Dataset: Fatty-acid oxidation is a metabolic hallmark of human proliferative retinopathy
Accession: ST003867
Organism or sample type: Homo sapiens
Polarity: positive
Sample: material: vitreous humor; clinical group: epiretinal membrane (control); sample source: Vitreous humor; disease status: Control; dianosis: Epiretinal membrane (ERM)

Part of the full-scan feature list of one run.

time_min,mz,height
9.29,158.092,9.9e5
9.29,393.194,2.6e5
9.29,157.108,2.5e5
9.29,409.160,2.0e5
9.29,387.178,2.0e5
9.29,175.382,1.7e5
9.29,254.092,1.4e5
9.29,415.177,1.1e5
9.29,276.101,1.1e5
9.30,144.102,1.4e6
9.30,403.150,1.5e5
9.31,235.057,1.2e5
9.31,214.084,1.1e5
9.31,180.074,1.0e5
9.31,477.147,9.2e4
9.31,220.086,8.2e4
9.32,211.117,9.5e4
9.33,132.102,2.2e5
9.33,157.170,1.1e5
9.33,215.089,9.5e4
9.34,212.103,1.2e6
9.34,112.087,3.2e5
9.36,89.060,1.0e6
9.36,133.097,8.5e5
9.36,83.060,5.3e5
9.37,318.214,7.1e5
9.37,213.106,1.6e5
9.37,332.229,1.3e5
9.38,149.023,6.0e5
9.38,118.065,5.9e5
9.38,166.084,3.4e5
9.38,73.065,1.3e6
9.38,177.061,2.5e5
9.38,70.065,2.5e5
9.38,141.113,1.6e5
9.38,309.178,1.2e5
9.38,350.892,8.1e4
9.39,217.050,1.0e5
9.39,90.977,9.6e4
9.40,176.122,1.2e6
9.40,239.031,1.3e5
9.42,89.060,9.0e5
9.42,288.922,1.8e5
9.43,147.113,8.0e5
9.43,130.086,7.7e5
9.43,166.086,1.8e5
9.43,250.178,1.0e5
9.44,83.060,5.4e5
9.44,100.076,4.4e5
9.45,191.077,1.3e6
9.45,89.060,9.0e5
9.45,141.000,8.3e5
9.45,70.065,2.6e5
9.45,155.079,1.2e5
9.46,171.149,1.6e6
9.46,133.097,1.2e6
9.46,129.102,7.3e5
9.46,118.065,6.6e5
9.46,115.087,5.6e5
9.46,117.074,1.1e5
9.46,367.143,1.1e5
9.46,214.094,1.1e5
9.48,132.077,1.6e5
9.49,158.118,7.8e5
9.49,84.960,7.1e5
9.49,72.081,4.8e5
9.49,231.065,4.5e5
9.49,521.235,2.1e5
9.49,226.086,1.9e5
9.49,207.051,1.8e5
9.49,499.253,1.4e5
9.49,527.252,1.3e5
9.49,347.138,1.3e5
9.49,477.271,1.2e5
9.49,214.085,9.5e4
9.50,331.165,3.6e5
9.50,359.164,3.5e5
9.50,353.147,2.6e5
9.50,101.107,1.6e5
9.50,112.076,1.1e5
9.50,131.083,9.6e4
9.50,214.084,9.4e4
9.50,185.069,7.9e4
9.51,369.120,1.3e5
9.52,89.060,1.1e6
9.52,72.081,7.6e5
9.52,217.107,7.3e5
9.52,84.960,7.2e5
9.52,253.047,2.4e5
9.52,226.116,1.8e5
9.52,204.134,1.1e5
9.54,110.071,3.8e5
9.54,203.150,8.1e4
9.55,214.084,9.9e4
9.55,321.035,9.3e4
9.61,166.086,2.5e5
9.62,73.065,1.3e6
9.62,84.960,6.7e5
9.65,178.059,1.4e6
9.65,89.060,9.7e5
9.65,262.011,1.0e5
9.65,213.121,8.2e4
9.65,110.071,9.3e5
9.65,191.139,2.3e5
9.66,240.029,1.1e5
9.67,141.000,8.2e5
9.67,200.041,3.7e5
9.68,217.107,6.5e5
9.69,214.084,1.0e5
9.72,182.985,6.2e5
9.76,141.000,7.6e5
9.80,126.103,1.0e6
9.81,109.076,1.4e5
9.82,161.128,8.3e5
9.83,141.000,8.9e5
9.83,217.107,6.5e5
9.83,118.065,6.2e5
9.83,214.084,1.1e5
9.83,204.147,8.0e4
9.90,178.086,1.5e5
9.95,265.112,7.6e5
9.95,144.048,1.0e5
9.96,122.071,3.2e5
9.97,144.982,8.9e5
9.99,288.922,2.2e5
9.99,89.060,8.9e5
10.00,188.176,8.3e5
10.02,175.119,6.5e5
10.04,149.023,7.4e5
10.05,214.084,9.7e4
10.08,174.112,1.0e5
10.10,170.092,7.3e5
10.11,73.065,1.6e6
10.11,89.060,1.1e6
10.17,241.155,2.2e5
10.18,100.076,4.3e5
10.18,214.084,1.1e5
10.25,181.008,8.9e4
10.27,73.065,1.4e6
10.28,214.084,9.1e4
10.33,162.112,7.8e5
10.33,220.934,1.6e5
10.35,217.107,6.7e5
10.35,149.023,6.5e5
10.40,214.084,9.6e4
10.42,175.144,9.8e5
10.44,182.985,6.8e5
10.45,198.124,1.4e6
10.45,226.951,1.2e5
10.46,104.107,1.4e6
10.46,220.106,1.0e6
10.46,236.080,3.1e5
10.46,154.134,2.7e5
10.49,229.155,8.0e5
10.51,84.960,4.5e5
10.51,221.019,1.0e5
10.51,214.084,9.3e4
10.52,296.066,7.3e5
10.52,537.195,1.7e5
10.52,342.063,1.1e5
10.53,118.065,5.9e5
10.53,113.107,2.8e5
10.56,89.060,1.5e6
10.67,149.023,6.5e5
10.67,214.084,1.0e5
10.69,170.092,1.8e5
10.73,89.060,1.5e6
10.76,114.091,1.2e6
10.76,117.091,8.4e5
10.80,214.084,1.1e5
10.83,114.091,1.2e6
10.91,73.065,1.5e6
10.96,114.091,1.1e6
10.96,246.181,2.3e5
10.98,89.060,1.4e6
11.01,217.107,6.7e5
11.01,84.960,4.3e5
11.01,214.084,1.0e5
11.02,141.000,8.6e5
11.03,89.060,1.4e6
11.05,167.013,9.0e5
11.08,89.060,1.6e6
11.09,125.986,1.6e6
11.09,205.155,1.0e6
11.15,214.084,9.8e4
11.17,84.960,4.1e5
11.21,216.085,6.4e5
11.22,125.986,1.6e6
11.22,114.091,1.2e6
11.23,217.107,6.2e5
11.24,89.060,1.4e6
11.29,217.107,7.0e5
11.29,214.084,1.1e5
11.29,125.986,1.5e6
11.31,129.102,3.1e5
11.34,89.060,1.5e6
11.34,84.960,4.1e5
11.35,118.065,5.7e5
11.38,216.085,6.2e5
11.40,84.960,3.9e5
11.41,141.959,9.7e5
11.41,149.023,7.0e5
11.42,130.086,4.1e5
11.47,118.065,6.2e5
11.50,73.065,1.5e6
11.50,149.023,6.1e5
11.52,182.985,1.1e6
11.53,214.084,1.1e5
11.54,195.102,1.4e5
11.56,149.023,6.2e5
11.57,217.107,6.5e5
11.57,214.085,1.1e5
11.59,125.986,1.5e6
11.61,89.060,1.3e6
11.63,84.960,4.2e5
11.63,141.000,9.1e5
11.65,214.084,1.1e5
11.67,125.986,1.4e6
11.70,89.060,1.3e6
11.70,125.986,1.5e6
11.74,141.959,1.1e6
11.79,214.084,1.1e5
11.80,100.076,4.3e5
11.81,141.000,8.4e5
11.83,73.065,1.6e6
11.87,73.065,1.5e6
11.87,89.060,1.1e6
11.87,217.107,6.3e5
11.89,84.960,3.7e5
11.90,125.986,1.5e6
11.94,84.960,4.0e5
11.94,214.084,1.2e5
11.97,195.102,1.4e5
11.98,151.096,1.4e5
11.99,89.060,1.4e6
11.99,141.000,9.4e5
11.99,163.133,3.7e5
11.99,74.060,3.1e5
12.00,149.023,6.9e5
12.01,73.065,1.6e6
12.01,184.073,1.1e5
12.04,141.959,1.2e6
12.04,217.107,7.3e5
12.07,125.986,1.4e6
12.08,184.985,8.7e4
12.09,73.065,1.4e6
12.11,214.092,4.4e5
12.11,135.103,1.8e5
12.12,125.986,1.4e6
12.12,141.959,1.3e6
12.13,73.065,1.5e6
12.15,84.960,3.7e5
12.15,214.085,1.1e5
12.16,73.065,1.6e6
12.16,141.959,1.3e6
12.16,114.091,1.1e6
12.16,173.081,1.1e5
12.23,141.959,1.3e6
12.23,89.060,1.2e6
12.23,84.960,4.0e5
12.23,195.102,1.6e5
12.26,125.986,1.4e6
12.28,73.065,1.3e6
12.29,214.084,9.9e4
12.30,114.091,1.1e6
12.34,141.959,1.4e6
12.35,73.065,1.5e6
12.35,141.000,9.4e5
12.38,125.986,1.4e6
12.40,73.065,1.5e6
12.40,141.959,1.4e6
12.45,214.084,1.2e5
12.49,149.023,6.6e5
12.50,141.000,1.0e6
12.55,73.065,1.4e6
12.57,173.081,1.0e5
12.58,195.102,1.5e5
12.59,73.065,1.6e6
12.59,89.060,1.3e6
12.59,79.021,3.0e5
12.63,100.076,4.2e5
12.66,195.102,1.5e5
12.67,141.959,1.6e6
12.68,173.081,1.0e5
12.71,125.986,1.4e6
12.72,89.060,1.2e6
12.73,84.960,3.9e5
12.79,125.986,1.3e6
12.79,214.084,1.4e5
12.80,141.959,1.6e6
12.82,214.085,9.2e4
12.84,217.107,7.0e5
12.85,141.000,9.9e5
12.86,89.060,1.4e6
12.86,214.084,1.3e5
12.89,73.065,1.6e6
12.89,125.986,1.3e6
12.91,74.060,3.0e5
12.96,89.060,1.4e6
12.97,114.091,1.1e6
12.98,100.076,4.1e5
13.00,141.000,9.8e5
13.01,216.085,7.3e5
13.04,89.060,1.4e6
13.04,214.084,1.1e5
13.06,195.102,1.7e5
13.08,89.060,1.3e6
13.08,217.107,7.4e5
13.08,149.023,6.6e5
13.09,100.076,4.0e5
13.14,125.986,1.3e6
13.14,214.084,1.2e5
13.14,73.065,1.6e6
13.17,141.000,9.2e5
13.18,89.060,1.3e6
13.18,195.102,1.7e5
13.20,214.085,1.0e5
13.21,149.023,6.6e5
13.25,141.000,8.8e5
13.27,73.065,1.5e6
13.29,214.084,1.2e5
13.34,73.065,1.4e6
13.40,149.023,6.9e5
13.41,73.065,1.4e6
13.41,214.096,1.1e5
13.41,214.084,1.0e5
13.43,73.065,1.4e6
13.49,149.023,6.3e5
13.50,125.986,1.3e6
13.50,173.081,9.5e4
13.52,214.094,1.8e5
13.53,84.960,3.9e5
13.55,89.060,1.3e6
13.55,141.000,9.6e5
13.57,114.091,1.1e6
13.57,149.023,6.9e5
13.57,74.060,3.0e5
13.57,79.021,3.0e5
13.57,129.102,8.7e4
13.60,125.986,1.3e6
13.60,173.081,1.1e5
13.65,214.084,1.2e5
13.66,89.060,1.5e6
13.66,159.969,3.1e5
13.67,141.000,1.0e6
13.70,195.102,1.9e5
13.72,125.986,1.2e6
13.72,114.091,1.0e6
13.74,214.084,1.3e5
13.75,89.060,1.3e6
13.75,84.960,3.8e5
13.81,167.013,6.2e5
13.85,100.076,4.1e5
13.87,141.000,9.5e5
13.90,149.023,6.5e5
13.97,73.065,1.3e6
13.99,89.060,1.3e6
13.99,173.081,9.6e4
14.00,113.964,4.1e5
14.01,149.023,6.4e5
14.01,100.076,4.1e5
14.03,141.000,9.7e5
14.06,125.986,1.3e6
14.06,195.102,1.8e5
14.10,214.084,1.2e5
14.12,73.065,1.6e6
14.16,125.986,1.3e6
14.18,100.076,4.1e5
14.19,195.102,1.7e5
14.20,89.060,1.3e6
14.20,149.023,7.3e5
14.23,125.986,1.2e6
14.23,141.000,1.1e6
14.23,144.982,7.9e5
14.23,195.123,2.0e5
14.23,173.081,9.6e4
14.24,89.060,1.5e6
14.24,114.091,1.1e6
14.25,84.960,3.7e5
14.27,125.986,1.2e6
14.31,125.986,1.2e6
14.31,84.960,3.4e5
14.31,102.034,1.1e5
14.34,173.081,9.6e4
14.36,195.102,2.0e5
14.37,114.091,1.1e6
14.37,117.091,8.3e5
14.37,149.023,6.8e5
14.37,113.964,3.6e5
14.39,84.960,3.7e5
14.40,89.060,1.3e6
14.40,214.084,1.2e5
14.41,136.105,4.0e5
14.42,125.986,1.2e6
14.43,149.023,5.7e5
14.47,117.091,7.8e5
14.48,141.000,9.5e5
14.48,84.960,3.6e5
14.50,100.076,4.2e5
14.51,114.091,1.2e6
